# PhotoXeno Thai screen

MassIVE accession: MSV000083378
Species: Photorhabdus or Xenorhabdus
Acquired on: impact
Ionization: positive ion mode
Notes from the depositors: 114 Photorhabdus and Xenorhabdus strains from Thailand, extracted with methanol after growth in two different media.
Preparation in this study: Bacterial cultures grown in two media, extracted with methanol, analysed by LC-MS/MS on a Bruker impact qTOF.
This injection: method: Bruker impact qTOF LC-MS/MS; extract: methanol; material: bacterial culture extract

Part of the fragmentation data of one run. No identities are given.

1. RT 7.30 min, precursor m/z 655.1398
strong (>30%): 133.0853 177.1121 124.0789 146.0935 102.0665
medium (5-30%): 199.1250 221.1395 155.0986 168.1073 265.1655 188.1022 166.0911 210.1174 144.0757 243.1513 117.0911 309.1932 232.1295 175.0972 190.1207 334.1642 254.1449 161.1172 294.1530 131.0699 371.2296 279.8176 219.1230

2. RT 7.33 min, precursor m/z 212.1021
strong (>30%): 134.0596 168.0809 128.0614 106.0641 129.0692 141.0693 115.0535 156.0805 169.0881 184.1120 167.0743 103.0531 152.0617 155.0845 165.0707
medium (5-30%): 194.0961 182.0965 153.0692 155.0621 130.0651 170.0949 210.0916 131.0485 105.0326 142.0745 196.0756 135.0656 154.0704

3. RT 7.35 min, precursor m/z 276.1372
strong (>30%): 232.1335
medium (5-30%): 129.0684 124.0754 172.0785 131.0851 233.1375 149.0038 273.1034 228.1385 100.0739 131.0522 120.0803 105.0686 220.0896 115.0530 144.0447 210.1272 192.0950 260.0759 117.0692 103.0546 226.1216 136.0383 128.0625 170.0963 108.0803
weak (<5%): 126.0928 230.0958

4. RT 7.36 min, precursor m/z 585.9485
strong (>30%): 133.0853 177.1121 124.0798 102.0667 146.0933 155.0990
medium (5-30%): 221.1386 199.1254 168.1071 166.0901 188.1028 144.0765 265.1651 243.1508 210.1164 190.1199 117.0901 309.1918 131.0693 175.0963 232.1307 134.0893 276.1539 254.1423
weak (<5%): 212.1331 287.1729 178.1158 111.0720

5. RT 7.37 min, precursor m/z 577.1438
strong (>30%): 133.0853 177.1119 102.0665 124.0800 155.0986 146.0934
medium (5-30%): 221.1388 199.1254 168.1066 166.0900 243.1511 265.1641 190.1205 188.1023 144.0767 117.0903 131.0692 210.1155 232.1285 309.1899 175.0967
weak (<5%): 134.0884 287.1764 254.1424 234.1444

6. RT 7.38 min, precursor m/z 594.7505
strong (>30%): 133.0855 177.1121 124.0796 102.0666 155.0985 146.0931 221.1382
medium (5-30%): 199.1257 265.1643 243.1514 168.1069 166.0897 190.1196 188.1034 144.0759 117.0897 210.1157 131.0691 254.1421 309.1909 212.1331 232.1302 301.1684 134.0888 175.0969
weak (<5%): 178.1163 276.1557 111.0719

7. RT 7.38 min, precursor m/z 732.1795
strong (>30%): 133.0855 177.1124 124.0792 221.1386 102.0666 146.0927
medium (5-30%): 188.1036 144.0760 199.1246 168.1064 166.0900 155.0986 117.0895 210.1153 243.1495 265.1646 232.1297 134.0899 212.1331 316.1330 441.2986 115.0739 190.1173 294.1537 276.1550 113.0580 254.1441 287.1702

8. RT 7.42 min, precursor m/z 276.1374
strong (>30%): 172.0789 232.1341 140.0704 124.0757 111.0667 196.1334 178.1236
medium (5-30%): 131.0516 150.1285 108.0804 228.1388 105.0337 130.0676 158.0618 129.0706 103.0533 276.1408 173.0822 120.0802 126.0899 192.0927 128.0612 105.0690 233.1386 136.0746 131.0842 96.0794 107.0818

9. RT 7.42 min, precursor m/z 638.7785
strong (>30%): 133.0856 177.1123 124.0799 102.0664 221.1387 146.0933 155.0986
medium (5-30%): 199.1252 168.1071 166.0898 265.1655 243.1518 144.0766 188.1033 190.1203 117.0903 131.0700 232.1299 212.1343 134.0888 210.1161 254.1427 309.1911
weak (<5%): 178.1154 175.0972 287.1748 353.2155

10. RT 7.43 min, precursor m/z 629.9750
strong (>30%): 133.0854 177.1124 124.0798 146.0932 102.0666 221.1382
medium (5-30%): 155.0984 199.1258 144.0759 166.0898 168.1065 188.1027 243.1510 210.1162 265.1643 117.0903 232.1299 254.1424 190.1203 309.1904 175.0966 134.0882 131.0693
weak (<5%): 212.1337 287.1719 178.1150 113.0595 353.2132

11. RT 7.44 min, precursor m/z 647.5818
strong (>30%): 133.0852 177.1123 124.0801 102.0664 146.0936 155.0986 221.1385
medium (5-30%): 168.1073 199.1257 166.0904 243.1512 265.1649 144.0764 188.1035 190.1201 210.1167 117.0901 309.1895 254.1422 131.0697 232.1295 134.0888
weak (<5%): 235.7928 276.1561 178.1148 212.1336 175.0965 287.1755

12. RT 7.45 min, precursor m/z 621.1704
strong (>30%): 133.0854 177.1124 124.0799 102.0666 146.0929 221.1384
medium (5-30%): 155.0984 199.1251 166.0898 265.1643 188.1036 168.1071 243.1503 144.0770 117.0896 190.1192 232.1299 309.1899 131.0698 175.0969 210.1169 254.1414 212.1341
weak (<5%): 178.1148 276.1542 235.7938 193.1112 287.1773

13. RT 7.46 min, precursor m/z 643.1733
strong (>30%): 133.0853 177.1120 124.0802 102.0666 155.0984 221.1386 146.0938
medium (5-30%): 199.1254 144.0766 168.1071 166.0892 188.1030 243.1509 190.1199 265.1651 117.0901 232.1296 210.1171 254.1428 131.0698 639.6911 175.0967 134.0893 309.1901 276.1550 178.1159
weak (<5%): 219.1224 298.1694

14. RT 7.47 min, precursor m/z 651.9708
strong (>30%): 133.0852 177.1121 124.0799 102.0665 146.0935 155.0988
medium (5-30%): 221.1391 199.1252 144.0761 168.1072 243.1513 188.1030 190.1193 166.0900 265.1655 210.1174 232.1302 309.1909 117.0913 254.1434 175.0963 287.1782 178.1160
weak (<5%): 276.1566 131.0695 111.0718 212.1342 193.1109

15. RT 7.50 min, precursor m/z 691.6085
strong (>30%): 133.0854 177.1123 124.0798 102.0662 221.1385 146.0933
medium (5-30%): 155.0993 199.1255 166.0901 210.1157 168.1068 265.1649 188.1035 144.0766 243.1508 232.1297 190.1201 131.0699 117.0903 254.1432 309.1895 212.1321 175.0973 113.0588 287.1761 235.7939
weak (<5%): 291.1860 178.1154

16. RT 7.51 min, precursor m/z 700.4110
strong (>30%): 133.0854 177.1123 124.0799 102.0665
medium (5-30%): 221.1387 146.0934 155.0987 166.0901 265.1651 199.1259 188.1036 168.1067 144.0763 291.1848 243.1512 210.1162 698.3917 232.1293 131.0699 117.0903 221.1176 309.1887 698.0571 190.1197 254.1414 698.7259 212.1331 134.0883

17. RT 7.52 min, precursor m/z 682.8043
strong (>30%): 133.0853 177.1125 124.0800 291.1861 146.0934
medium (5-30%): 221.1383 102.0665 155.0991 188.1029 199.1251 166.0901 144.0763 168.1074 265.1648 117.0896 210.1170 190.1207 243.1509 232.1298 212.1330 292.1879 131.0699 221.1187 309.1904 254.1428 175.0964 274.1588 276.1553

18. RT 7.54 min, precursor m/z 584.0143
strong (>30%): 133.0854 177.1121 124.0800 102.0665 146.0934 291.1852 155.0988
medium (5-30%): 221.1387 168.1070 199.1249 265.1648 166.0907 144.0763 188.1030 243.1513 117.0903 292.1889 134.0884 190.1205 210.1172 131.0698 232.1291 294.0625 178.1164 309.1902 294.1523 212.1327
weak (<5%): 254.1429

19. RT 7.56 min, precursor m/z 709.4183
strong (>30%): 133.0853 291.1854 177.1122 102.0665 124.0807 146.0934
medium (5-30%): 188.1030 221.1388 155.0983 210.1163 292.1883 166.0898 168.1071 117.0903 265.1661 232.1300 190.1198 144.0766 243.1513 199.1256 265.1465 309.1891 134.0880 276.1550 254.1426 221.1169 274.1591 193.1111

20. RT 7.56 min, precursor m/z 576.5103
strong (>30%): 133.0854 124.0799 177.1122 102.0665 146.0932
medium (5-30%): 155.0987 221.1387 199.1250 168.1074 291.1857 166.0899 190.1199 265.1640 144.0765 188.1036 210.1157 117.0908 243.1515 175.0962 232.1303 131.0701
weak (<5%): 573.5714 254.1432 276.1572 134.0886 178.1166 309.1904 292.1866

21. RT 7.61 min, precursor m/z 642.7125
strong (>30%): 133.0853 177.1122 124.0801 102.0663 146.0932 221.1385
medium (5-30%): 155.0986 199.1256 168.1070 265.1649 243.1512 166.0899 190.1196 117.0903 144.0760 188.1031 276.1585 309.1909 210.1161 254.1436 212.1327 175.0961
weak (<5%): 131.0699 134.0880 232.1290 193.1105 287.1759 353.2139

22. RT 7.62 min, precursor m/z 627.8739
strong (>30%): 133.0854 177.1123 124.0801 102.0662 146.0931
medium (5-30%): 155.0986 221.1385 199.1250 356.1470 168.1071 166.0898 276.1589 190.1201 312.1573 144.0766 265.1660 243.1517 188.1035 117.0902 232.1293 134.0889 210.1171 212.1325 254.1424 131.0701 175.0967
weak (<5%): 309.1914 113.0588

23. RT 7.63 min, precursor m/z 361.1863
strong (>30%): 361.1909 151.0863 276.1597 270.1366 105.0324 333.1972
medium (5-30%): 147.0803 196.1130 129.0695 139.0988 344.1640 150.0797 230.1537 124.0746 277.1633 105.0689 119.0854 205.0989 146.0979 245.1066 120.0561 144.0435 148.0825 174.0890 225.1143 320.1486 197.1167 259.1071

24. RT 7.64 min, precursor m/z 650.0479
strong (>30%): 133.0852 177.1121 124.0800 102.0664 146.0928 221.1383
medium (5-30%): 155.0985 168.1067 276.1579 265.1644 199.1250 166.0898 188.1025 144.0764 117.0899 243.1510 232.1294 190.1203 210.1164 212.1330 254.1438 178.1147 175.0953
weak (<5%): 131.0689 134.0888 230.1527 287.1755 277.1625

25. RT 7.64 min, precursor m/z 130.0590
strong (>30%): 128.0616 105.0429 127.0521
medium (5-30%): 103.0506 101.0388 102.0442 115.0517

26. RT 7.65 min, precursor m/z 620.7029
strong (>30%): 133.0854 124.0802 102.0663
medium (5-30%): 177.1128 146.0935 144.0758 166.0900 276.1604 188.1037 617.5942 221.1393 155.0978 134.0888 117.0908 168.1070 131.0698 115.0760 210.1147
weak (<5%): 230.1530 199.1253 113.0581 193.1122 254.1431 159.1018 221.1156 232.1304 617.8462 111.0714

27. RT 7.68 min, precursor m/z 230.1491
strong (>30%): 124.0763 129.0691 105.0686 146.0967
medium (5-30%): 144.0806 155.0589 125.0763 115.0530 127.1109 212.1067 139.0973 156.0795 182.0963 228.1367 147.0792 154.0648 103.0539 200.1072 117.0671 128.0482 131.0731 172.0755 106.0741 184.0806 127.0545 227.1526 119.0850 126.0902

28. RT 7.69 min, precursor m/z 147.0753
strong (>30%): 103.0531
medium (5-30%): 128.0597 129.0702 117.0568 130.0657 131.0492 104.0571 105.0446 115.0524 144.0774 130.9338 131.0702 132.0560 127.0511 105.0319 116.0514 106.0655 126.0496 145.0646 95.0746 117.9160
weak (<5%): 113.9593 118.0633 129.0895 95.0494 134.0776 100.9126 102.0467

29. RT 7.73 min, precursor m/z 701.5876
strong (>30%): 133.0856 124.0802 102.0665 146.0934 177.1123
medium (5-30%): 144.0767 155.0983 188.1031 166.0908 168.1061 117.0903 210.1171 134.0885 190.1194 131.0688 175.0962 221.1395 232.1317 111.0703 113.0576 276.1587 254.1406 265.1441 199.1258
weak (<5%): 212.1324 173.0981 683.3815 193.1128

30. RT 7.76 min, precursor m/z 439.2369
strong (>30%): 276.1414 439.2416 250.1269 202.1225 190.1224 172.1118 228.1387 145.0880 147.0802
medium (5-30%): 292.1679 131.0519 129.0696 146.0950 108.0800 210.1282 156.0840 277.1452 245.1658 98.0592 171.0955 229.1392 293.1689 184.1117 130.0666 187.1226 164.1073 119.0721 278.1546

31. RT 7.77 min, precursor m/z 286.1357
strong (>30%): 244.1126 130.0655 146.0587 105.0319 243.1025
medium (5-30%): 217.1008 216.0804 244.0766 115.0541 156.0789 144.0437 193.0961 199.0862 95.0837 116.0491 230.0994 222.0418 189.0649 103.0526 152.0357 271.1498 226.2521 129.1010 218.1010 220.1086 144.0804 146.0924 166.0779

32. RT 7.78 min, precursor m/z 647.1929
strong (>30%): 133.0853 177.1121 124.0801 102.0663 146.0932 155.0986
medium (5-30%): 221.1386 168.1069 144.0764 199.1252 188.1037 265.1637 166.0901 190.1198 117.0901 243.1513 210.1166 212.1328 232.1296 134.0885 131.0697 254.1422
weak (<5%): 175.0971 161.1174 113.0591 178.1149 276.1576 234.1440

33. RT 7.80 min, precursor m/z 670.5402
strong (>30%): 133.0853 102.0664 124.0801 177.1125 146.0936
medium (5-30%): 144.0763 166.0901 155.0985 117.0900 168.1070 188.1037 221.1387 131.0700 254.1415 199.1248 134.0890
weak (<5%): 111.0715 190.1194 232.1287 113.0581 210.1170 115.0742 193.1112 159.1013 276.1559 221.1157 175.0945

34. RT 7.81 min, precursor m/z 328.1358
strong (>30%): 120.0799 152.9475
medium (5-30%): 105.0690 129.0680 130.0650 105.0319 238.1117 204.1256 131.0689 326.1911 131.0486 132.0794 298.1278 103.0548 270.1838 186.1154 226.1237 149.1052 106.0623 235.1362 180.9452 212.1093 313.1777 161.0418 144.0795 145.0964 311.1268 238.1434

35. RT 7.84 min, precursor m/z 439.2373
strong (>30%): 292.1696 439.2406 172.1118 276.1420 147.0799 145.0876 190.1229 228.1381 129.0688 250.1266 266.1531 293.1721 146.0953
medium (5-30%): 131.0523 202.1225 144.0799 108.0804 174.0924 183.1042 119.0726 245.1643 229.1371 131.0848 156.0827 278.1569 277.1447 105.0681 230.1516

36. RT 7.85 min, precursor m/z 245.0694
strong (>30%): 105.0327 136.0627 135.0554 226.1223
medium (5-30%): 139.0309 228.0497 188.0534 106.0374 167.0716 115.0539 184.1003 120.0790 227.0624 213.1145 152.0937 172.0220 108.0663 128.0614 183.0915 129.0704 200.0530 168.0806 212.1080 200.0159 189.0474 147.0266 217.0796 198.1273

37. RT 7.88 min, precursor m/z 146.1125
strong (>30%): 103.0531 128.0605 129.0682
medium (5-30%): 131.0508 105.0444 131.0706 130.0638 127.0526 115.0532 117.0572 118.0690 119.0855 104.0592 102.0456
weak (<5%): 105.0585 105.0328 130.0857 143.0764 107.9580 118.9977 106.0619 142.1590 102.0912 129.0445 135.1099

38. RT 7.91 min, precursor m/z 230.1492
strong (>30%): 124.0754 105.0682 128.0606 129.0692
medium (5-30%): 155.0598 184.1121 130.0648 182.0970 228.1379 139.0571 116.0602 125.0807 147.0792 180.1017 103.0542 181.0968 228.1042 146.0927 226.1235 132.0810 156.0807 108.0798 127.0529 154.0658 167.0717 136.0749 152.0630 209.1302

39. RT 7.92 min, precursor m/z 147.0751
strong (>30%): 103.0530
medium (5-30%): 129.0691 130.0645 131.0469 102.0458 104.0569 105.0688 105.0446 121.0725 118.0625 106.0625 117.0725
weak (<5%): 143.0757 100.0726 115.0554 120.0817 131.0701 147.0771

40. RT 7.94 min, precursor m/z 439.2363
strong (>30%): 292.1684 439.2420 145.0883 276.1428 266.1543 129.0689 147.0803 228.1376 172.1110 131.0514
medium (5-30%): 250.1263 144.0814 105.0682 293.1722 146.0954 202.1232 229.1385 190.1229 105.0324 130.0670 184.1122 220.0437 245.1646 131.0845 200.1051 173.1168 174.0379 277.1441

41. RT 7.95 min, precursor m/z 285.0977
strong (>30%): 230.0956 214.1589 154.0654 192.0929 162.1301 257.1067 134.0956
medium (5-30%): 108.0798 136.1136 115.0534 135.1042 172.1132 231.1005 117.0692 203.0865 244.1111 105.0322 258.0930 256.1015 240.0819 226.1581 161.0598 129.0676 229.0850 118.0668 202.0768 208.1085 204.0917

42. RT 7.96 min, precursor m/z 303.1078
strong (>30%): 285.1022
medium (5-30%): 286.1053 256.0994 257.1067 230.0962 284.0938
weak (<5%): 258.0921 267.0916 258.1084 255.0918

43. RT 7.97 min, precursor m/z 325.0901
strong (>30%): 129.0695 245.0786 117.0687 228.1390 276.1428 105.0316 105.0689 152.9461 125.0280 306.1677 226.1216 323.2463 229.1416 119.0831 325.0936
medium (5-30%): 188.1088 170.9591 219.1057 118.0632 134.9769 133.0602 274.1440 305.1621 121.0602 186.0911 224.1146 120.0813 279.1529

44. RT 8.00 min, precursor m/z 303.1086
strong (>30%): 285.1025
medium (5-30%): 107.0479 286.1054 257.1071 256.0998 230.0963 232.0428 288.1049
weak (<5%): 284.0949 230.0628 267.0896 258.1086 126.0003

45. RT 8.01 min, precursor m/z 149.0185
strong (>30%): 121.0369 103.0528 128.0620 130.0640 149.0220 131.0709 129.0681
medium (5-30%): 146.0954 117.0561 105.0450 131.0479 127.0531 118.0611 132.0592 135.1019 104.0568 106.0644 147.0810 111.0470 107.0665 110.0190 122.0317 100.0755 119.0821 145.0655 102.0474 126.0458 121.0142

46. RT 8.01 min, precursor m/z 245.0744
strong (>30%): 226.1218 120.0799 152.0950 128.0603 129.0693 154.0712
medium (5-30%): 198.1266 156.0805 105.0325 141.0683 168.0782 119.0715 183.1031 215.1528 119.0860 98.0594 103.0540 143.0830 216.1535 149.0231 198.0897 144.0439 115.0541 203.0845 108.0793 136.0723 95.0836 133.0889

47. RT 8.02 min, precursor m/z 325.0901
strong (>30%): 245.0789 188.1075
medium (5-30%): 152.9467 105.0332 117.0683 216.1003 107.0477 128.0620 246.0821 219.0995 129.0715 147.0842 175.0383 200.1031 136.0780 149.0205 156.0836 291.1243 126.0889 121.0650 146.0961 228.1395 230.1637 99.0661 200.1261 230.0954 186.0919 143.0933

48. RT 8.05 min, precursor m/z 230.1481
strong (>30%): 124.0752 129.0689 96.0793 105.0691
medium (5-30%): 144.0801 128.0618 103.0536 125.0702 146.0943 117.0691 139.0994 126.0905 228.1360 124.9663 131.0834 152.1069 156.0776 112.1128 181.0968 199.0939 157.0845 172.0770 200.1033 105.0426 97.9673 140.0811 98.0588 172.1114

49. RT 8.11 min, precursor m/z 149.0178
strong (>30%): 103.0534
medium (5-30%): 105.0455 104.0571 117.0587 115.0520 102.0448 129.0696 128.0620 124.0392 118.0630 124.1007 115.9623 123.9770 129.0418 131.0491 106.0769 116.9085 119.0015 133.9118 111.0407 131.0734
weak (<5%): 95.0585 119.0861 122.9398 135.1048 134.9279 123.0898 135.9253

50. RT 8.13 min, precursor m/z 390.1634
strong (>30%): 136.9737 144.0432 149.0240 173.0970
medium (5-30%): 225.1355 105.0327 226.1263 305.1651 158.9791 228.1007 270.1269 344.1880 154.9850 230.9626 343.1812 147.0833 326.1802 214.1249 130.0661 236.1212 342.1558 131.0461 132.0799 199.1036 179.0828 110.0617 139.0659 243.0968

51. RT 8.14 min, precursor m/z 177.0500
strong (>30%): 101.0025 149.0220 129.0671 121.0286 115.0538 155.0596 135.0914 116.0063 128.0618 132.0433
medium (5-30%): 109.0907 116.0558 134.0963 117.0720 113.0083 115.0071 151.0552 125.0691 136.1049 117.0554 165.0766 107.0475 152.0602 127.0556 145.0883 100.0255 110.0601 128.0102
